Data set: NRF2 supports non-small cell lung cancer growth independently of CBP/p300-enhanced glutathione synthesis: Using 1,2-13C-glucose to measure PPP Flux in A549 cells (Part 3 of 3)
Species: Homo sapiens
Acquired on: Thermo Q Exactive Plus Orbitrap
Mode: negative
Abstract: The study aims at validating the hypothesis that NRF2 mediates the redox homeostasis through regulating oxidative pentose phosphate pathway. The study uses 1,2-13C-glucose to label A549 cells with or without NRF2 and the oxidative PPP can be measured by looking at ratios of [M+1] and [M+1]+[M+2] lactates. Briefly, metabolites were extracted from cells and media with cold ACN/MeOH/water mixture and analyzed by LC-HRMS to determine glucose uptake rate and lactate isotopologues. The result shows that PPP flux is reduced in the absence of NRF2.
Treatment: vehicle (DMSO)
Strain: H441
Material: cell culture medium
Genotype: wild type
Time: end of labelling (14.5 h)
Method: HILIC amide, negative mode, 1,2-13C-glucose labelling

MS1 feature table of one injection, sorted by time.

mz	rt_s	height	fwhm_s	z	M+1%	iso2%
146.035	157	1.7e5	3	-	-	-
165.077	157	1.7e5	1	-	-	-
164.046	157	1.6e5	2	-	-	-
174.078	157	1.5e5	4	-	-	-
117.045	157	1.5e5	2	-	-	-
201.078	157	1.5e5	4	-	-	-
239.105	157	1.5e5	2	-	-	-
237.089	157	1.4e5	4	-	-	-
164.082	157	1.3e5	5	-	-	-
190.061	157	1.3e5	1	-	-	-
174.066	157	1.2e5	2	-	-	-
188.057	157	1.2e5	5	-	-	-
151.050	157	1.2e5	3	-	-	-
191.093	157	1.1e5	2	-	-	-
223.073	157	1.1e5	1	-	-	-
224.094	157	1.1e5	2	-	-	-
203.093	157	1.1e5	4	-	-	-
252.100	157	1.1e5	2	-	-	-
211.073	157	1.1e5	2	-	-	-
162.078	157	1.1e5	2	-	-	-
242.105	157	1.0e5	2	-	-	-
204.089	157	1.0e5	5	-	-	-
181.051	157	9.0e4	3	-	-	-
129.045	157	7.6e4	2	-	-	-
241.084	157	7.5e4	3	-	-	-
60.001	157	8.9e4	7	-	-	-
60.019	157	1.3e5	3	-	-	-
181.071	157	9.1e4	3	-	-	-
68.013	159	6.2e5	2	-	-	-
104.024	159	3.5e5	2	-	-	-
117.019	159	1.8e5	2	-	-	-
119.024	159	1.7e5	5	-	-	-
300.182	159	1.4e5	3	-	-	-
93.008	159	1.2e5	2	-	-	-
191.057	159	9.1e4	2	-	-	-
118.040	159	7.6e5	3	-	-	-
97.039	159	4.9e5	2	-	-	-
189.077	159	3.1e5	2	-	-	-
202.073	159	2.8e5	2	-	-	-
184.062	159	2.5e5	2	-	-	-
136.060	159	2.5e5	3	-	-	-
200.094	159	2.3e5	4	-	-	-
216.089	159	2.0e5	3	-	-	-
230.104	159	1.0e5	6	-	-	-
199.062	159	8.2e4	2	-	-	-
60.019	159	9.5e4	2	-	-	-
248.843	161	1.1e5	3	-	-	-
215.067	161	3.4e5	7	-	-	-
325.089	161	2.5e5	6	-	-	-
148.051	162	9.9e5	1	-	-	-
134.894	162	5.5e5	1	-	-	-
117.019	162	1.8e5	1	-	-	-
136.891	162	1.7e5	1	-	-	-
92.927	162	1.4e5	2	-	-	-
298.070	162	1.0e5	6	-	-	-
132.019	162	8.4e4	5	-	-	-
151.025	163	3.1e5	3	-	-	-
61.019	163	8.0e4	1	-	-	-
118.040	164	1.1e6	2	1	8	-
159.067	164	1.1e6	4	-	-	-
116.024	164	7.8e5	2	-	-	-
146.071	164	4.5e5	5	-	-	-
185.083	164	3.1e5	4	-	-	-
212.094	164	3.0e5	7	-	-	-
106.075	164	2.5e5	4	-	-	-
117.019	164	1.9e5	2	-	-	-
106.036	164	1.9e5	2	-	-	-
237.089	164	1.7e5	4	-	-	-
195.067	164	9.1e4	4	-	-	-
66.008	164	6.0e5	1	-	-	-
106.037	164	2.2e5	3	-	-	-
94.003	164	1.4e5	3	-	-	-
199.073	164	1.3e5	4	-	-	-
223.073	164	1.3e5	4	-	-	-
147.030	164	1.2e5	2	-	-	-
146.046	164	8.8e4	3	-	-	-
123.066	164	8.7e4	6	-	-	-
189.041	164	8.2e4	5	-	-	-
267.100	164	7.6e4	4	-	-	-
231.088	164	7.6e4	5	-	-	-
201.089	164	7.6e4	5	-	-	-
96.019	164	7.5e4	6	-	-	-
125.899	164	1.0e5	3	-	-	-
137.985	164	8.2e4	3	-	-	-
90.008	164	8.0e5	2	-	-	-
89.013	164	3.9e5	2	-	-	-
79.029	164	2.0e5	1	-	-	-
170.046	164	1.6e5	4	-	-	-
158.054	164	1.2e5	6	-	-	-
144.043	164	1.1e5	2	-	-	-
128.024	164	9.0e4	3	-	-	-
129.045	164	8.0e4	4	-	-	-
119.048	164	7.9e4	3	-	-	-
117.045	165	1.7e5	6	-	-	-
251.105	165	1.1e5	6	-	-	-
181.051	165	1.0e5	4	-	-	-
215.093	165	7.8e4	4	-	-	-
172.097	165	1.3e5	3	-	-	-
138.066	165	6.2e5	5	-	-	-
183.067	165	3.3e5	4	-	-	-
